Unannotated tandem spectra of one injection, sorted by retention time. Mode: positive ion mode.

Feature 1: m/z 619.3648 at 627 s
ProductMz,Rel. Int.
165.0963,26
177.1099,21
191.9559,23
207.1045,25
249.1092,23
264.2696,100
268.2997,22
336.2289,21
344.2698,22
378.2531,21
393.9609,28
412.0018,21
436.0059,22
455.9956,21
477.9843,55
540.0068,80
558.0154,28
573.3689,27
615.5873,24
616.5217,30
617.5822,23
619.3646,73

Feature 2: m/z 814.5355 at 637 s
ProductMz,Rel. Int.
87.0463,48
131.0926,15
175.1309,19
177.1234,14
184.0760,26
185.0803,14
200.1209,92
201.1269,15
203.1314,48
206.1363,14
229.1419,56
258.1613,51
261.1702,31
287.6820,23
587.5407,19
635.5989,14
774.6472,15
796.6652,15
812.0563,39
812.5143,15
812.5577,32
814.5343,100

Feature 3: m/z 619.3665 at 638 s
ProductMz,Rel. Int.
83.0882,29
110.0953,28
163.0723,23
256.2635,24
259.2026,20
264.2685,50
293.2141,24
295.1609,20
297.9851,25
313.2763,22
369.3683,21
393.9629,21
456.0008,24
456.1663,25
477.9895,41
540.0115,32
558.0170,45
559.3511,26
559.5170,34
604.6005,32
616.5673,39
619.3663,100

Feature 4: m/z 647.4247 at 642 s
ProductMz,Rel. Int.
121.1075,11
195.0946,8
197.1965,9
212.8424,8
250.2590,9
252.2656,12
262.2526,29
263.2555,15
264.2690,100
265.2726,32
282.2828,40
339.3309,9
342.9473,10
415.2444,10
502.1677,12
503.2775,8
508.4458,9
582.0389,9
588.5456,11
612.6046,10
645.6476,9
647.4260,20

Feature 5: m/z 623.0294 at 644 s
ProductMz,Rel. Int.
135.1149,36
177.1100,36
181.1191,27
236.1463,31
264.2672,74
265.2667,31
265.3078,29
299.3177,33
340.3569,27
352.9772,30
448.3747,29
457.3553,27
477.9998,28
526.1636,28
567.3177,44
568.1287,31
604.6102,48
606.6183,36
619.3706,48
620.5981,37
621.3826,33
623.0317,100

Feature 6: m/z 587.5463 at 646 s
ProductMz,Rel. Int.
87.0444,13
147.1224,9
151.0592,11
206.8904,9
233.1746,9
242.2923,9
252.9963,10
255.2112,10
275.0456,11
288.2015,12
297.2753,10
325.3011,13
361.2530,9
413.2867,11
454.3340,10
487.4091,9
490.9791,9
529.3699,9
567.4808,13
584.6025,9
585.6274,10
587.5497,100

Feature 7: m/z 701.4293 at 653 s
ProductMz,Rel. Int.
125.0037,14
175.1314,17
178.1723,16
184.0743,85
185.0682,15
200.8786,11
222.1139,17
229.1455,14
256.2662,13
264.2682,55
265.2723,12
305.1161,11
319.2235,12
502.4748,12
520.5088,19
554.4012,12
563.5051,34
564.5004,14
616.5683,13
641.5582,12
699.4201,14
701.4285,100

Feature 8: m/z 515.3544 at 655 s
ProductMz,Rel. Int.
117.9627,11
124.0853,15
213.1003,16
243.1372,12
257.2630,10
258.2683,14
274.1622,10
280.8711,13
283.8037,14
284.3029,14
337.8000,11
343.8088,13
400.3160,15
408.7720,14
419.8053,18
427.1931,13
468.3411,11
469.3009,11
507.8000,11
512.3568,17
513.4849,15
515.3488,100

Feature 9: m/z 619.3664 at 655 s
ProductMz,Rel. Int.
105.0688,28
177.1257,24
264.2690,43
275.2131,30
276.1967,24
282.2811,23
289.9468,24
313.1786,56
314.1870,26
391.2365,30
416.9536,35
455.9885,24
477.9865,37
478.0269,33
540.0076,27
553.3906,56
554.3889,27
558.0261,50
575.6583,23
595.8347,24
617.4480,24
619.3617,100

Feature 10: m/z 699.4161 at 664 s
ProductMz,Rel. Int.
87.0444,7
99.1206,8
109.1048,9
157.1266,7
175.1344,8
184.0758,28
264.2772,7
311.2200,7
313.1727,6
318.8620,8
355.1696,6
380.2747,8
520.1400,7
568.2910,7
574.7206,9
576.5138,7
588.0015,7
604.5240,7
615.4919,6
665.4933,8
696.2761,8
699.4141,100

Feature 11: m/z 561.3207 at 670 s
ProductMz,Rel. Int.
115.9333,13
158.1494,14
173.1193,12
183.0635,10
187.1418,12
282.2755,21
285.0742,12
308.3325,11
310.3083,41
327.3253,10
344.0519,11
347.2635,11
421.2440,12
425.2435,10
514.0857,14
514.3246,10
515.3314,19
523.1030,12
543.4051,13
559.3817,50
559.5097,100
561.3232,66

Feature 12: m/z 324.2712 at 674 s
ProductMz,Rel. Int.
99.0101,10
112.0210,16
113.0280,13
115.0254,8
126.0391,12
150.0976,10
154.0639,7
168.0902,15
189.0720,11
190.0286,11
191.0368,11
196.0728,7
201.1601,5
225.0562,10
238.0895,14
239.1519,13
280.2449,16
282.3152,9
294.2284,9
310.3077,8
324.2719,100

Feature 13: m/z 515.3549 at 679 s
ProductMz,Rel. Int.
82.9451,9
139.0739,8
155.0651,10
184.8920,10
256.2649,8
265.1538,11
265.2539,9
279.9894,14
283.2668,13
287.1257,10
336.8054,9
408.7839,12
424.9534,16
441.0432,10
457.0409,9
469.3139,10
470.3216,9
474.2755,11
483.1741,9
512.5095,11
513.3704,18
515.3538,100

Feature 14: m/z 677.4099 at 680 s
ProductMz,Rel. Int.
89.0664,9
130.1588,13
198.8723,11
244.1772,10
276.2336,9
280.2657,12
294.2906,10
297.2786,10
326.7007,12
331.3448,10
357.2930,12
379.3486,10
440.3508,11
551.3359,8
566.3069,9
574.3724,10
592.5458,12
617.5108,8
617.5597,8
620.3638,8
640.5073,8
677.4068,100

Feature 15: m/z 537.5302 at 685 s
ProductMz,Rel. Int.
94.8566,11
95.0871,12
167.0532,12
204.9957,13
248.0121,12
256.2691,13
262.2535,46
263.2523,14
264.2694,69
281.2941,26
282.2794,100
283.2785,28
299.0582,22
299.3074,24
301.3117,12
301.8123,15
318.7971,16
341.0425,13
351.2422,12
363.7904,14
380.0487,14
426.7961,13

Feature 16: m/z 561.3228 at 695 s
ProductMz,Rel. Int.
135.1170,10
223.1311,8
230.1243,8
252.2643,14
256.2565,8
264.2705,100
265.2728,23
282.2845,27
283.2782,10
310.3122,10
392.0940,9
452.9443,9
515.3081,31
517.3429,14
520.4515,9
530.9981,9
544.5041,12
558.4865,11
559.0301,9
559.3846,46
559.5154,25
561.3256,48

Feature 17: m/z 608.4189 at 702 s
ProductMz,Rel. Int.
87.0499,4
156.9893,3
185.1378,3
264.2671,3
268.3059,3
282.2922,4
283.1445,3
283.2783,3
324.3296,3
327.3436,4
330.9717,3
337.1006,3
370.0785,3
378.1603,4
401.2235,3
417.2475,4
485.1944,3
576.4218,3
605.3049,4
605.5900,5
606.5615,5
608.4174,100

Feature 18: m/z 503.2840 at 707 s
ProductMz,Rel. Int.
134.0151,10
187.0118,15
240.2513,10
257.2699,11
262.1648,9
279.1586,8
282.2025,8
341.1939,11
353.2390,9
400.2373,9
411.2724,11
437.2028,7
443.2504,9
457.2764,26
458.2659,11
459.2811,11
465.3098,8
492.5703,8
498.1005,12
501.3379,18
501.3733,19
503.2847,100

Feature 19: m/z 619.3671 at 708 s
ProductMz,Rel. Int.
115.0769,17
137.1350,14
190.9001,17
264.2638,23
307.1233,15
313.1936,13
331.0229,16
331.9458,14
365.3449,12
371.2387,16
375.1826,13
415.9863,16
455.9890,15
456.0685,13
457.2766,12
472.3038,15
477.9886,14
540.0087,14
549.2654,15
558.0226,26
573.3670,16
619.3699,100

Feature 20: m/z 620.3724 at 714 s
ProductMz,Rel. Int.
112.0731,40
125.9905,42
197.1940,38
245.1941,44
262.2487,48
264.2675,70
283.2656,51
307.1932,35
331.9532,55
338.3763,40
341.3116,46
393.9591,34
434.9574,34
466.0695,36
475.3027,40
490.3320,36
515.3160,44
540.0186,57
573.3524,64
601.5464,48
618.6021,79
620.3649,100

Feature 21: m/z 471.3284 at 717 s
ProductMz,Rel. Int.
83.0628,11
102.0931,11
116.0428,8
122.9566,9
171.1325,10
216.1234,9
227.2091,8
287.1730,16
288.1852,8
291.2872,8
301.2020,8
307.7995,8
315.2903,7
401.2161,8
425.3634,8
443.1332,19
468.3463,7
468.4582,9
469.2157,12
469.3707,10
469.4741,11
471.3266,100

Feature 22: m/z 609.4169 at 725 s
ProductMz,Rel. Int.
169.1075,14
190.9247,12
203.1277,12
259.2056,18
261.1743,13
282.3109,13
344.3293,11
345.1523,10
351.2504,10
355.1768,12
356.3503,12
383.2767,10
393.0518,15
480.2686,11
492.3099,13
517.3145,12
567.3525,10
588.3722,17
606.4556,11
607.2537,14
607.3517,11
609.4168,100

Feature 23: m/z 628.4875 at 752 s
ProductMz,Rel. Int.
87.0433,6
119.9551,9
129.0564,7
215.1656,9
237.2224,7
253.2456,9
268.0776,7
282.2854,7
327.8940,6
435.0101,7
445.2229,7
547.9793,9
555.4264,7
558.3160,10
560.4993,100
561.5036,43
561.5710,8
562.5017,14
562.5418,8
569.3182,7
625.6367,8
626.3152,7

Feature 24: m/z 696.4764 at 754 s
ProductMz,Rel. Int.
158.9906,8
195.1000,6
200.1326,8
203.1274,7
233.1741,7
266.9203,6
422.9678,6
444.4935,10
467.4168,8
498.4590,8
528.0845,6
556.4858,6
560.5027,100
561.5012,41
562.5057,16
579.5042,6
629.5128,6
632.6271,6
692.9321,7
693.4431,10
693.4850,6
694.4713,6

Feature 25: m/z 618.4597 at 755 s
ProductMz,Rel. Int.
80.9460,14
82.9454,9
86.0975,11
115.0792,11
117.0730,14
185.0760,11
206.0536,12
208.0988,12
242.2862,12
298.2770,10
361.8126,9
370.2362,10
527.3551,11
539.9925,9
558.0216,9
560.5013,100
561.5062,24
562.5043,14
600.6058,13
615.5792,12
615.6597,11
616.5814,22

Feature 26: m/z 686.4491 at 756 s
ProductMz,Rel. Int.
148.0059,12
151.1175,12
216.9246,10
242.2857,11
255.2266,16
304.2937,16
358.9928,14
403.2009,10
443.2832,14
521.4635,10
530.8931,14
560.4976,100
561.5055,47
561.8068,11
562.4934,17
563.4940,13
590.5674,13
608.9637,12
611.1142,10
683.4413,10
684.5591,14
686.4418,15

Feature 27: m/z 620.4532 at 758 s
ProductMz,Rel. Int.
117.9604,14
149.0231,12
169.0166,13
264.2680,11
348.8654,13
394.8616,14
407.2177,11
469.4683,11
477.9872,14
478.9699,13
490.2773,13
516.3459,16
540.0139,11
540.9932,11
558.2637,11
560.4960,100
561.5032,29
561.5892,12
574.3705,14
604.6488,12
617.5824,11
618.5875,14

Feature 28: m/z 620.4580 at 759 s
ProductMz,Rel. Int.
80.9530,25
82.9450,20
109.0984,21
264.2682,23
298.3554,20
310.3047,21
338.3208,20
355.1202,19
382.7978,20
396.0324,19
434.4343,25
457.9717,23
477.9777,21
486.2328,25
540.0151,32
560.5009,100
561.5093,43
573.3574,23
617.6379,24
618.0233,21
618.5765,44
618.5956,41

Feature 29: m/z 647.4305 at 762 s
ProductMz,Rel. Int.
107.0915,12
133.0821,9
205.1723,9
223.2053,10
242.2887,10
252.2686,8
253.2803,10
263.7147,9
264.2681,100
265.2673,28
265.2956,9
268.2697,11
282.2765,17
283.2898,11
325.2107,11
340.3528,8
343.8788,9
365.3289,10
378.3766,9
631.6523,11
644.6118,9
647.4268,16

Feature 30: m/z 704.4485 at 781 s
ProductMz,Rel. Int.
99.0789,18
184.0728,55
184.1228,27
215.0380,15
250.1149,14
291.2130,16
317.1854,19
369.8770,15
370.9749,19
495.2658,15
512.7905,14
551.3287,25
552.3359,16
563.5071,25
602.9468,14
607.4048,28
639.4068,16
660.9786,16
663.4584,100
701.2421,14
701.4041,25
701.4974,18

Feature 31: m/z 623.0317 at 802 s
ProductMz,Rel. Int.
123.1130,21
134.0978,22
171.9472,23
188.0133,22
209.0832,23
226.9153,25
268.8759,27
268.9802,30
311.9317,21
336.8053,26
352.9286,24
373.9626,21
393.9701,35
415.9774,23
455.9902,31
477.9867,39
483.2307,26
508.1588,22
540.0060,54
541.0143,21
558.0195,32
623.0333,100

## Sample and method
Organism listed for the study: Homo sapiens
Mass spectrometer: maXis
Preparation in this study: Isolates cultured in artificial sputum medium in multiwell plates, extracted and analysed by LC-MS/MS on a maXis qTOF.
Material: culture
Medium: artificial sputum medium
Project: CF Strains ASM Media
Keywords: Cystic Fibrosis, isolates, pathogen
Repository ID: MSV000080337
